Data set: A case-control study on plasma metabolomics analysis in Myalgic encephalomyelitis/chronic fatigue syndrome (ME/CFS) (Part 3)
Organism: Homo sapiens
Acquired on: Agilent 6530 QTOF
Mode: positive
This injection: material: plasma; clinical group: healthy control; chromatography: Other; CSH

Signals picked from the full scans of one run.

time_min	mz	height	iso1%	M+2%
4.59	219.206	2.8e3	-	-
4.60	783.559	8.8e3	-	-
4.60	877.259	5.9e3	83	70
4.60	931.436	4.5e3	65	101
4.60	905.426	3.3e3	-	-
4.60	544.920	2.8e3	-	-
4.60	887.512	2.5e3	-	-
4.61	301.141	1.2e4	-	-
4.61	272.265	3.1e3	-	-
4.61	214.093	2.8e3	-	-
4.61	912.530	2.6e3	-	-
4.62	228.210	8.0e3	-	-
4.62	178.121	4.5e3	-	-
4.62	464.385	3.0e3	-	-
4.62	228.208	7.9e3	-	-
4.62	453.229	6.4e3	-	-
4.62	228.105	3.9e3	-	-
4.63	230.140	4.7e3	-	-
4.63	267.257	4.7e3	-	-
4.63	718.551	3.4e3	-	-
4.63	283.262	3.1e3	-	-
4.63	810.575	2.6e3	-	-
4.65	445.366	5.6e3	-	-
4.65	272.269	3.8e3	-	-
4.65	136.068	2.9e3	-	-
4.65	717.588	2.8e3	-	-
4.66	778.541	4.6e3	-	-
4.66	719.555	2.5e3	-	-
4.67	205.189	5.2e3	-	-
4.67	888.527	4.1e3	50	-
4.67	908.435	3.7e3	-	-
4.67	514.498	3.5e3	-	-
4.67	1566.124	3.4e3	34	-
4.67	430.377	3.4e3	-	-
4.67	350.253	3.2e3	-	-
4.67	302.145	3.1e3	-	-
4.67	1539.112	2.9e3	-	-
4.67	606.975	2.9e3	-	-
4.67	1046.528	2.8e3	-	-
4.67	779.564	2.7e3	-	-
4.67	826.610	2.6e3	-	-
4.67	560.947	2.6e3	-	-
4.67	840.620	9.6e3	78	25
4.67	1564.127	6.3e3	-	-
4.67	612.560	3.7e3	55	-
4.67	826.602	2.9e3	-	-
4.68	862.510	5.8e3	76	58
4.68	197.177	5.7e3	-	-
4.68	909.432	5.2e3	53	42
4.68	1284.380	4.4e3	74	95
4.68	153.135	4.1e3	-	-
4.68	390.283	3.2e3	-	-
4.68	338.095	2.9e3	-	-
4.68	1044.526	2.9e3	-	-
4.68	920.469	2.7e3	-	-
4.69	513.506	1.1e4	-	-
4.69	907.432	7.2e3	-	-
4.69	856.583	4.6e3	-	-
4.69	267.254	3.8e3	-	-
4.69	1287.382	3.0e3	57	-
4.69	615.412	2.7e3	-	-
4.69	545.929	2.6e3	-	-
4.70	122.055	1.2e4	-	-
4.70	165.112	3.8e3	-	-
4.70	427.371	3.8e3	-	-
4.70	166.099	3.4e3	-	-
4.70	764.562	3.3e3	-	-
4.70	924.007	2.8e3	-	-
4.70	254.241	2.8e3	-	-
4.72	828.438	5.1e3	-	-
4.72	830.444	3.1e3	-	-
4.72	214.087	2.8e3	-	-
4.72	886.397	2.8e3	-	-
4.72	528.493	2.6e3	-	-
4.72	814.604	3.1e3	82	-
4.73	1565.128	5.1e3	59	-
4.73	788.614	4.0e3	-	-
4.73	242.124	3.4e3	-	-
4.73	540.495	3.0e3	-	-
4.73	548.918	2.8e3	-	-
4.74	785.562	9.2e3	-	-
4.74	614.410	5.0e3	-	-
4.74	1538.114	4.9e3	76	57
4.74	1539.107	4.8e3	59	-
4.74	200.076	4.3e3	-	-
4.74	841.472	3.6e3	-	-
4.74	765.551	3.5e3	-	-
4.74	888.394	2.4e3	-	-
4.75	1459.114	1.0e4	101	52
4.75	1535.130	4.0e3	-	-
4.75	381.280	3.7e3	-	-
4.75	1500.092	3.3e3	-	-
4.75	1017.834	3.2e3	-	-
4.75	728.571	3.0e3	-	-
4.75	1489.101	2.9e3	-	-
4.75	1526.104	2.9e3	95	58
4.75	754.539	2.7e3	-	-
4.76	1470.111	5.6e3	83	52
4.76	151.096	3.2e3	-	-
4.76	1497.118	2.4e3	-	-
4.77	1447.115	1.1e4	88	47
4.77	767.548	4.8e3	-	-
4.77	843.483	3.2e3	-	-
4.77	352.249	3.0e3	-	-
4.77	842.473	2.9e3	-	-
4.77	859.568	2.7e3	-	-
4.77	1106.315	2.6e3	-	-
4.77	450.360	2.5e3	-	-
4.77	380.278	1.1e4	-	-
4.77	1428.121	6.6e3	91	48
4.77	228.109	2.9e3	-	-
4.77	152.050	2.6e3	-	-
4.77	308.204	2.5e3	-	-
4.78	1562.109	9.8e3	97	-
4.78	343.285	8.9e3	-	-
4.78	480.549	4.8e3	-	-
4.78	1587.134	2.8e3	-	-
4.78	1129.335	2.6e3	-	-
4.79	1550.110	1.2e4	98	62
4.79	1574.107	8.1e3	43	-
4.79	1531.111	6.4e3	-	-
4.79	566.943	3.3e3	-	-
4.79	481.552	2.9e3	-	-
4.79	777.051	2.6e3	-	-
4.80	1676.092	5.2e3	103	60
4.80	1180.831	2.4e3	-	-
4.81	300.148	6.4e3	-	-
4.81	630.540	5.0e3	-	-
4.81	884.602	4.3e3	61	-
4.81	741.538	3.8e3	-	-
4.81	923.656	3.5e3	70	-
4.81	283.260	2.9e3	-	-
4.81	748.036	2.9e3	-	-
4.81	837.547	2.5e3	-	-
4.81	1231.823	2.5e3	87	-
4.81	1570.106	2.4e3	-	-
4.82	523.880	8.7e3	35	-
4.82	831.560	6.6e3	-	-
4.82	1576.119	4.8e3	88	62
4.82	802.559	2.6e3	-	-
4.83	1513.103	1.2e4	58	-
4.83	906.595	7.5e3	-	-
4.84	716.562	8.9e3	49	-
4.84	931.468	8.7e3	-	-
4.84	933.442	8.1e3	53	-
4.84	520.884	6.4e3	-	-
4.84	1535.147	5.9e3	117	69
4.84	1120.831	4.4e3	70	54
4.84	200.073	3.9e3	-	-
4.84	352.248	3.0e3	-	-
4.85	386.377	5.7e3	-	-
4.85	695.144	4.7e3	-	-
4.85	698.557	4.1e3	-	-
4.85	913.549	4.0e3	-	-
4.85	798.562	2.6e3	-	-
4.85	246.240	2.5e3	-	-
4.85	773.564	2.4e3	-	-
4.86	1638.139	1.1e4	85	78
4.86	854.558	6.7e3	75	39
4.86	912.530	5.5e3	-	-
4.86	151.098	3.4e3	-	-
4.86	435.323	3.4e3	-	-
4.86	991.411	3.3e3	-	-
4.86	989.435	3.1e3	-	-
4.86	404.386	5.8e3	30	-
4.86	738.551	5.2e3	-	-
4.86	387.368	4.9e3	-	-
4.86	728.524	4.6e3	-	-
4.86	464.382	4.4e3	-	-
4.86	820.587	3.8e3	-	-
4.86	426.198	3.7e3	-	-
4.86	338.340	3.4e3	-	-
4.86	914.416	3.3e3	-	-
4.86	592.952	3.3e3	-	-
4.86	219.205	3.0e3	-	-
4.86	786.550	3.0e3	-	-
4.86	743.577	2.8e3	-	-
4.86	138.905	2.4e3	-	-
4.86	837.559	2.4e3	-	-
4.87	236.166	9.1e3	-	-
4.87	661.525	8.4e3	-	-
4.87	836.575	6.2e3	-	-
4.87	300.146	5.9e3	-	-
4.87	653.549	5.0e3	58	-
4.87	275.275	4.5e3	-	-
4.87	718.532	3.8e3	-	-
4.87	440.214	3.2e3	-	-
4.87	769.562	2.5e3	-	-
4.88	885.547	9.5e3	-	-
4.88	740.548	9.3e3	50	-
4.88	856.457	4.5e3	-	-
4.88	283.261	3.7e3	-	-
4.89	1210.807	1.1e4	83	37
4.89	197.176	6.2e3	-	-
4.89	417.370	5.3e3	-	-
4.89	267.252	3.8e3	-	-
4.89	548.929	3.2e3	-	-
4.90	880.590	1.1e4	37	-
4.90	755.599	8.0e3	-	-
4.90	416.361	7.7e3	-	-
4.90	228.209	6.4e3	-	-
4.90	413.265	4.5e3	-	-
4.90	228.105	3.4e3	-	-
4.90	493.409	3.3e3	-	-
4.90	826.596	3.1e3	-	-
4.90	165.112	2.7e3	-	-
4.91	479.391	1.1e4	27	-
4.91	1238.824	2.4e3	-	-
4.91	301.141	8.6e3	-	-
4.91	302.142	3.1e3	-	-
4.91	1280.882	2.6e3	-	-
4.92	550.414	5.3e3	44	-
4.92	1096.827	3.4e3	69	-
4.93	1615.141	1.2e4	-	-
4.93	754.538	1.0e4	-	-
4.93	1464.097	3.5e3	82	41
4.93	533.910	3.1e3	-	-
4.93	258.103	2.9e3	-	-
4.94	1553.128	4.9e3	69	-
4.94	1512.151	4.5e3	-	-
4.94	921.467	3.1e3	82	-
4.94	1486.137	2.7e3	-	-
4.94	920.461	2.5e3	-	-
4.95	1575.613	8.0e3	127	-
4.95	1646.081	6.9e3	-	-
4.95	1579.096	4.9e3	68	-
4.95	1536.097	4.6e3	118	85
4.95	258.100	3.5e3	-	-
4.95	239.149	3.1e3	-	-
4.96	1688.998	9.7e3	97	104
4.96	1570.101	4.2e3	-	-
4.96	1253.791	3.0e3	110	-
4.96	744.564	2.6e3	-	-
4.96	1195.327	1.2e4	156	-
4.96	1615.578	4.4e3	75	-
4.96	794.057	4.2e3	-	-
4.96	872.530	2.5e3	-	-
4.97	1575.126	6.7e3	150	84
4.97	899.666	4.3e3	61	-
4.97	151.099	2.7e3	-	-
4.98	1586.612	9.4e3	85	53
4.98	864.515	6.8e3	-	-
4.98	1647.077	3.7e3	62	-
4.98	1224.308	3.4e3	152	-
4.98	1571.108	3.2e3	-	-
4.98	1629.588	2.5e3	-	-
4.99	1487.146	8.9e3	86	48
4.99	1595.120	6.5e3	60	-
4.99	1644.069	5.7e3	-	-
4.99	727.573	4.2e3	-	-
4.99	1600.122	3.9e3	76	91
4.99	801.546	3.7e3	87	-
4.99	728.571	3.3e3	-	-
4.99	748.527	3.2e3	-	-
4.99	1304.440	3.0e3	-	-
5.00	1612.122	1.1e4	109	102
5.00	1654.111	9.5e3	101	66
5.00	275.275	4.7e3	-	-
5.00	1208.332	3.6e3	132	-
5.01	1572.113	4.9e3	75	-
5.01	742.576	4.5e3	-	-
5.01	1183.828	4.1e3	109	-
5.01	888.528	4.0e3	-	-
5.01	206.091	4.0e3	-	-
5.01	236.166	3.6e3	-	-
5.01	700.571	5.6e3	-	-
5.01	793.052	5.4e3	-	-
5.01	1620.123	3.7e3	-	-
5.01	1665.007	3.7e3	105	-
5.01	1668.016	3.2e3	-	-
5.01	722.543	2.5e3	-	-
5.02	1545.127	4.3e3	-	-
5.02	819.605	2.8e3	-	-
5.02	1621.089	2.7e3	-	-
5.03	1491.115	6.6e3	59	-
5.03	1463.145	5.0e3	67	54
5.03	1185.331	4.0e3	-	-
5.03	822.572	3.9e3	-	-
5.03	230.142	3.0e3	-	-
5.04	1643.002	8.2e3	-	-
5.04	755.594	7.2e3	-	-
5.04	630.552	6.0e3	-	-
5.04	1550.607	5.7e3	-	-
5.04	768.586	5.3e3	-	-
5.04	1563.617	5.2e3	98	70
5.04	802.583	4.9e3	-	-
5.04	1171.327	4.6e3	141	-
5.04	1584.116	3.6e3	-	-
5.04	701.573	2.8e3	-	-
5.04	1580.586	2.7e3	-	-
5.05	1539.612	1.2e4	-	-
5.05	1548.123	9.4e3	81	-
5.05	1160.832	8.6e3	-	-
5.05	1571.121	5.7e3	-	-
5.05	1648.129	4.2e3	-	-
5.05	1513.141	3.2e3	147	-
5.06	1528.118	6.2e3	-	-
5.06	889.578	5.1e3	48	-
5.06	1156.823	3.2e3	-	-
5.06	1535.099	2.4e3	-	-
5.06	770.059	7.3e3	50	-
5.06	1568.592	5.4e3	-	-
5.06	778.050	4.1e3	-	-
5.06	889.688	2.4e3	-	-
5.07	1647.124	3.8e3	-	-
5.07	1523.102	2.9e3	-	-
5.07	798.537	2.8e3	-	-
5.07	1649.143	2.5e3	-	-
5.08	1641.002	7.0e3	-	-
5.08	1596.077	6.1e3	102	93
5.08	1188.307	3.5e3	164	-
5.08	272.269	3.3e3	-	-
5.08	1581.595	3.0e3	-	-
5.08	1280.440	2.9e3	99	-
5.08	1525.149	2.6e3	-	-
5.09	769.562	8.7e3	-	-
5.09	817.615	8.2e3	-	-
5.09	1644.004	6.1e3	58	-
5.09	875.669	3.6e3	-	-
5.09	1161.337	3.5e3	-	-
5.10	739.572	6.7e3	-	-
5.10	1528.615	5.0e3	47	-
5.10	494.564	4.6e3	-	-
5.10	805.560	4.6e3	-	-
5.10	1527.119	4.1e3	108	-
5.10	1529.115	4.1e3	55	-
5.10	797.556	4.0e3	-	-
5.10	848.537	3.0e3	-	-
5.11	1498.087	1.2e4	110	53
5.11	1642.003	7.7e3	-	-
5.11	1579.136	5.4e3	-	-
5.11	1551.613	5.3e3	87	68
5.11	1072.830	2.9e3	-	-
5.11	1201.819	2.8e3	-	-
5.11	1622.086	2.7e3	88	94
5.11	1497.133	2.4e3	-	-
5.11	742.540	7.1e3	-	-
5.11	370.367	6.3e3	-	-
5.11	1172.332	6.1e3	129	-
5.11	1501.138	4.6e3	-	-
5.11	1547.133	4.1e3	-	-
5.11	1540.619	3.8e3	78	-
5.11	730.577	3.7e3	-	-
5.11	153.136	3.5e3	-	-
5.11	1185.838	3.5e3	99	-
5.12	875.657	2.9e3	-	-
5.13	788.593	1.0e4	-	-
5.13	1667.013	6.3e3	107	-
5.13	953.276	4.1e3	-	-
5.13	1502.162	3.7e3	58	-
5.13	1526.119	3.6e3	-	-
5.13	1604.148	3.3e3	-	-
5.13	166.099	3.2e3	-	-
5.13	607.390	3.0e3	-	-
5.13	823.553	2.7e3	-	-
5.14	794.061	4.7e3	-	-
5.14	701.233	4.3e3	58	-
5.14	228.108	4.2e3	-	-
5.14	924.479	3.3e3	60	-
5.14	951.278	3.2e3	-	-
5.14	856.575	2.5e3	-	-
5.15	673.542	6.7e3	52	-
5.15	197.176	4.9e3	-	-
5.15	694.495	4.7e3	-	-
5.15	700.234	4.6e3	-	-
5.15	778.565	2.7e3	-	-
5.15	687.557	2.6e3	-	-
5.16	1693.018	5.1e3	-	-
5.16	586.438	3.8e3	-	-
5.16	228.204	3.7e3	-	-
5.16	1601.148	2.5e3	-	-
5.16	524.880	2.5e3	-	-
5.16	165.112	3.8e3	-	-
5.16	267.252	3.7e3	-	-
5.16	860.616	3.4e3	67	-
5.16	924.012	3.2e3	-	-
5.16	258.099	3.0e3	-	-
5.16	544.921	2.8e3	-	-
5.17	425.194	9.4e3	-	-
5.17	188.055	7.8e3	-	-
5.17	764.572	2.7e3	-	-
5.18	228.208	4.9e3	-	-
5.18	205.189	4.8e3	-	-
5.18	548.920	3.5e3	-	-
5.18	592.955	3.1e3	-	-
5.18	634.502	2.9e3	-	-
5.19	820.605	8.3e3	-	-
5.19	743.605	6.3e3	-	-
5.19	606.971	3.5e3	-	-
5.19	911.454	2.8e3	-	-
5.19	891.537	2.7e3	-	-
5.19	1691.035	2.5e3	61	-
5.19	242.224	2.5e3	-	-
5.19	480.392	2.4e3	-	-
5.19	800.623	2.4e3	-	-
5.20	445.366	9.6e3	-	-
5.20	1524.123	8.1e3	103	60
5.20	258.103	4.3e3	-	-
5.20	464.375	3.0e3	-	-
5.20	888.526	2.8e3	-	-
